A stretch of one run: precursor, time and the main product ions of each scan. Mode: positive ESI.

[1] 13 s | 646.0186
<peaks>
199.0312 (6%)
259.9961 (7%)
268.9850 (6%)
320.9659 (6%)
392.9175 (5%)
419.4251 (5%)
427.3623 (6%)
452.4662 (5%)
504.8876 (6%)
507.0338 (5%)
512.8484 (6%)
513.1019 (5%)
528.0802 (6%)
546.6162 (7%)
547.4574 (6%)
561.1680 (7%)
582.0229 (6%)
622.0510 (8%)
641.9960 (6%)
644.0104 (100%)
646.0143 (11%)
</peaks>

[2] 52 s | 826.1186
<peaks>
132.0734 (1%)
146.0613 (2%)
159.0934 (2%)
188.0689 (35%)
189.0742 (5%)
190.1088 (1%)
205.0987 (9%)
227.0852 (2%)
249.0617 (2%)
477.9898 (2%)
539.9987 (3%)
622.0299 (100%)
623.0334 (13%)
624.0314 (5%)
</peaks>

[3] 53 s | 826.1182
<peaks>
144.0863 (2%)
146.0570 (4%)
159.0906 (1%)
187.9262 (1%)
188.0711 (34%)
189.0726 (5%)
205.0963 (8%)
227.0861 (2%)
249.0602 (1%)
251.0945 (1%)
478.0032 (2%)
540.0059 (3%)
546.5050 (2%)
568.6154 (1%)
622.0298 (100%)
623.0278 (14%)
626.1774 (2%)
633.5702 (1%)
</peaks>

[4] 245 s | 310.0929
<peaks>
96.0450 (6%)
108.0407 (7%)
110.0714 (6%)
146.9951 (6%)
152.0634 (6%)
180.0785 (5%)
181.0872 (9%)
183.0325 (6%)
190.0362 (5%)
194.0570 (5%)
197.0110 (5%)
205.0814 (17%)
206.0829 (35%)
207.0153 (5%)
207.0897 (8%)
208.0786 (5%)
210.0218 (5%)
215.0593 (7%)
216.0495 (6%)
217.0768 (10%)
219.8726 (5%)
221.0733 (9%)
223.0775 (5%)
223.1464 (5%)
232.0967 (9%)
234.0838 (5%)
234.1112 (4%)
235.0577 (5%)
236.1041 (5%)
241.1942 (6%)
258.8521 (5%)
263.0807 (100%)
264.0855 (31%)
267.0593 (6%)
270.9426 (5%)
</peaks>

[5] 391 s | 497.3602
<peaks>
86.0973 (2%)
125.0956 (3%)
140.0663 (2%)
142.0980 (2%)
171.1402 (2%)
184.0741 (15%)
185.0797 (2%)
189.1638 (3%)
191.1798 (2%)
199.1472 (2%)
204.9899 (3%)
205.1635 (2%)
210.9511 (2%)
214.0202 (2%)
215.1919 (2%)
247.2105 (2%)
264.0971 (3%)
294.9525 (2%)
303.2386 (2%)
313.9051 (2%)
319.2406 (2%)
337.2878 (2%)
356.9425 (2%)
366.4370 (2%)
379.8116 (2%)
385.1347 (3%)
421.3470 (2%)
480.0890 (2%)
494.5516 (2%)
497.3605 (100%)
</peaks>

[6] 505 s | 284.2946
<peaks>
112.0346 (8%)
115.9602 (8%)
116.1126 (9%)
122.1017 (5%)
133.9745 (13%)
134.0872 (7%)
135.9719 (7%)
149.1299 (8%)
156.9792 (5%)
172.9465 (7%)
188.8551 (5%)
189.1103 (6%)
192.8748 (11%)
194.8704 (11%)
200.8710 (7%)
202.8735 (8%)
204.8535 (7%)
208.8814 (9%)
210.8794 (11%)
211.0081 (6%)
212.8959 (5%)
215.8889 (5%)
217.8876 (5%)
219.8685 (5%)
226.8909 (10%)
228.9001 (7%)
230.9359 (5%)
239.1240 (5%)
246.8999 (9%)
247.9077 (5%)
251.9115 (14%)
256.1041 (8%)
256.8916 (10%)
277.8810 (6%)
284.2963 (100%)
</peaks>

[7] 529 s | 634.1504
<peaks>
115.0751 (6%)
168.0579 (8%)
187.0672 (8%)
223.0602 (10%)
223.0856 (9%)
224.0653 (12%)
227.0477 (6%)
243.0613 (6%)
261.1575 (6%)
269.0577 (5%)
283.0416 (6%)
287.0107 (10%)
299.0613 (10%)
300.0599 (13%)
302.0590 (7%)
316.8234 (5%)
355.0697 (8%)
356.0765 (9%)
357.0674 (10%)
358.0734 (14%)
359.0593 (10%)
360.0268 (10%)
360.1350 (6%)
363.0416 (9%)
376.0902 (11%)
634.1533 (100%)
</peaks>

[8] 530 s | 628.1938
<peaks>
167.0570 (13%)
207.0302 (11%)
223.0647 (53%)
224.0641 (17%)
225.0427 (31%)
226.0437 (11%)
227.0198 (9%)
245.0314 (5%)
267.0009 (10%)
268.0008 (6%)
268.9771 (8%)
281.0510 (20%)
285.0099 (50%)
286.0104 (16%)
287.0074 (4%)
297.0810 (7%)
299.0611 (67%)
300.0576 (10%)
301.0578 (11%)
303.0186 (16%)
325.0089 (4%)
341.0163 (12%)
355.0693 (100%)
356.0695 (48%)
357.0675 (18%)
358.0648 (5%)
359.0277 (41%)
360.0294 (8%)
361.0321 (5%)
371.0993 (12%)
372.0972 (15%)
373.0853 (12%)
374.0787 (6%)
376.0832 (4%)
429.0842 (9%)
430.0978 (4%)
</peaks>

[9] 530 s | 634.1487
<peaks>
163.0996 (7%)
209.0647 (5%)
211.1271 (5%)
223.0700 (9%)
224.0619 (7%)
225.0348 (5%)
225.0670 (7%)
226.0507 (5%)
232.8801 (8%)
239.0851 (8%)
252.7822 (7%)
281.0666 (9%)
285.0267 (5%)
289.0107 (5%)
302.0621 (9%)
355.0589 (6%)
357.0656 (6%)
358.3469 (6%)
360.0488 (8%)
420.7022 (7%)
463.0368 (5%)
634.1457 (100%)
</peaks>

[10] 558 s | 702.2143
<peaks>
167.0537 (8%)
168.0533 (4%)
190.9005 (4%)
221.0827 (5%)
223.0629 (32%)
224.0642 (12%)
225.0448 (14%)
226.0412 (9%)
227.0358 (4%)
239.1027 (4%)
266.9987 (7%)
268.9782 (4%)
281.0472 (11%)
285.0102 (18%)
286.0076 (4%)
297.0927 (5%)
299.0627 (52%)
300.0633 (19%)
301.0605 (4%)
303.0168 (8%)
341.0158 (14%)
342.0204 (4%)
355.0681 (100%)
356.0693 (19%)
357.0670 (15%)
359.0277 (50%)
360.0304 (18%)
361.0256 (6%)
362.0223 (4%)
371.1025 (14%)
373.0844 (12%)
374.0789 (6%)
429.0865 (18%)
430.0941 (9%)
431.0883 (5%)
446.1208 (4%)
</peaks>

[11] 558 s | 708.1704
<peaks>
87.0577 (4%)
167.0529 (4%)
170.0352 (3%)
185.0301 (3%)
220.1163 (4%)
223.0637 (6%)
225.0586 (7%)
248.0675 (3%)
268.9927 (3%)
284.8316 (3%)
286.0149 (3%)
287.0019 (5%)
299.0791 (8%)
300.0569 (3%)
301.0599 (12%)
302.0624 (5%)
342.7869 (3%)
343.0175 (4%)
355.0717 (9%)
356.0712 (10%)
357.0644 (17%)
358.0750 (6%)
359.0370 (7%)
360.0410 (6%)
361.0262 (15%)
362.0182 (4%)
375.0865 (4%)
418.0516 (3%)
421.2253 (3%)
429.0916 (3%)
431.0730 (3%)
449.1087 (3%)
453.7097 (4%)
500.3420 (3%)
596.5934 (3%)
708.1693 (100%)
</peaks>

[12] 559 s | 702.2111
<peaks>
167.0548 (19%)
184.0779 (5%)
184.8882 (8%)
223.0636 (45%)
224.0631 (11%)
225.0468 (28%)
226.0404 (9%)
227.0209 (6%)
239.0925 (7%)
266.9977 (7%)
268.9724 (7%)
281.0497 (28%)
285.0071 (35%)
286.0091 (6%)
297.0882 (9%)
299.0597 (69%)
300.0664 (14%)
301.0593 (9%)
303.0162 (7%)
304.0153 (5%)
341.0238 (9%)
342.9979 (8%)
355.0697 (100%)
356.0743 (22%)
357.0627 (21%)
359.0276 (68%)
360.0291 (16%)
361.0236 (14%)
371.0997 (23%)
372.1065 (8%)
373.0766 (17%)
374.0814 (7%)
429.0919 (20%)
430.0890 (6%)
431.0825 (7%)
445.1323 (6%)
</peaks>

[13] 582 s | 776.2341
<peaks>
149.0426 (4%)
167.0551 (16%)
223.0644 (38%)
224.0661 (7%)
225.0438 (16%)
227.0174 (3%)
239.0929 (6%)
267.0043 (8%)
281.0519 (11%)
285.0079 (18%)
286.0120 (9%)
297.0817 (12%)
298.0823 (5%)
299.0629 (51%)
300.0642 (9%)
301.0627 (6%)
302.0619 (3%)
303.0222 (9%)
341.0223 (8%)
342.0162 (5%)
355.0696 (100%)
356.0703 (35%)
357.0692 (17%)
359.0272 (49%)
360.0288 (13%)
361.0271 (12%)
371.0993 (31%)
372.0991 (9%)
373.0891 (9%)
375.0766 (4%)
415.0369 (8%)
429.0885 (24%)
430.0885 (7%)
431.0865 (8%)
445.1221 (10%)
447.1004 (4%)
</peaks>

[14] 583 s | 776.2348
<peaks>
167.0558 (21%)
223.0618 (37%)
224.0687 (11%)
225.0436 (34%)
266.9974 (13%)
281.0519 (15%)
282.0504 (6%)
285.0105 (30%)
286.0092 (15%)
287.0085 (6%)
297.0839 (9%)
299.0599 (64%)
300.0600 (12%)
301.0560 (10%)
324.9820 (5%)
341.0147 (8%)
342.0196 (8%)
343.0164 (8%)
355.0704 (100%)
355.1768 (6%)
356.0687 (36%)
357.0689 (17%)
358.0654 (5%)
359.0309 (64%)
360.0278 (15%)
371.1015 (19%)
372.1042 (10%)
373.0856 (9%)
374.0775 (5%)
415.0329 (6%)
424.8700 (5%)
429.0860 (28%)
430.0836 (5%)
431.0841 (9%)
437.2194 (5%)
447.1065 (7%)
</peaks>

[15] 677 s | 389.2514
<peaks>
156.0694 (5%)
217.0957 (7%)
287.1454 (6%)
294.0014 (4%)
318.1383 (6%)
321.2818 (9%)
387.1932 (5%)
387.2311 (14%)
387.2686 (24%)
389.2524 (100%)
</peaks>

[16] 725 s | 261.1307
<peaks>
80.9514 (4%)
109.0501 (3%)
111.1075 (4%)
121.0699 (3%)
124.0739 (3%)
124.0939 (4%)
133.0941 (4%)
134.0594 (3%)
135.0711 (6%)
135.0893 (3%)
135.1551 (4%)
136.0861 (7%)
137.1056 (7%)
145.0918 (6%)
149.0851 (5%)
155.0690 (4%)
160.1107 (6%)
161.0648 (4%)
161.1340 (3%)
162.0940 (4%)
163.1138 (4%)
165.1196 (5%)
169.0806 (4%)
176.0928 (5%)
178.1247 (5%)
190.1213 (5%)
201.0976 (4%)
202.0656 (5%)
202.0954 (3%)
202.1597 (3%)
203.1268 (9%)
207.1342 (5%)
216.1140 (5%)
221.1813 (4%)
229.1698 (4%)
261.1310 (100%)
</peaks>

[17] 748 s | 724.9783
<peaks>
123.9587 (3%)
248.9101 (3%)
415.0210 (3%)
479.9934 (4%)
518.5554 (2%)
538.0231 (3%)
553.1072 (3%)
557.1253 (3%)
557.6669 (3%)
582.0113 (20%)
583.0290 (4%)
602.0226 (10%)
603.0191 (3%)
617.9345 (3%)
622.0381 (3%)
625.6053 (2%)
637.9500 (6%)
639.9388 (3%)
643.9395 (6%)
661.9556 (6%)
663.9344 (4%)
672.6600 (3%)
681.9551 (19%)
682.9548 (4%)
683.9500 (24%)
684.9523 (3%)
685.9558 (11%)
695.9758 (3%)
701.9589 (100%)
702.1016 (3%)
702.9627 (15%)
703.9583 (46%)
704.9636 (6%)
711.9492 (13%)
713.9503 (4%)
724.9877 (3%)
</peaks>

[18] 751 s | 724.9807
<peaks>
280.9431 (3%)
451.2404 (3%)
476.9752 (3%)
526.1030 (3%)
540.0112 (3%)
541.0002 (3%)
548.3627 (2%)
552.6447 (3%)
582.0159 (16%)
599.9326 (4%)
602.0237 (6%)
603.1069 (3%)
607.1675 (3%)
619.9336 (3%)
622.0345 (11%)
637.9500 (4%)
639.9522 (3%)
661.9412 (4%)
663.9496 (5%)
677.9606 (3%)
681.9490 (7%)
683.9489 (24%)
684.9542 (3%)
685.9532 (5%)
695.9824 (5%)
701.8994 (3%)
701.9590 (100%)
702.2101 (3%)
702.9681 (16%)
703.9550 (27%)
704.3487 (3%)
704.9733 (4%)
711.9553 (16%)
712.9631 (4%)
713.9521 (7%)
715.9485 (3%)
</peaks>

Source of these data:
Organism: Mus musculus
Mass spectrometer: impact
Material: caecum tissue
Health: colorectal cancer
Extract: methanol-water (1:1)
Method: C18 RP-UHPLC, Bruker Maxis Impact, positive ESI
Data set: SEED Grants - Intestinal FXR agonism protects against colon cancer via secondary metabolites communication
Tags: SEED Grants, Mouse, GNPS, Metabolomics
Repository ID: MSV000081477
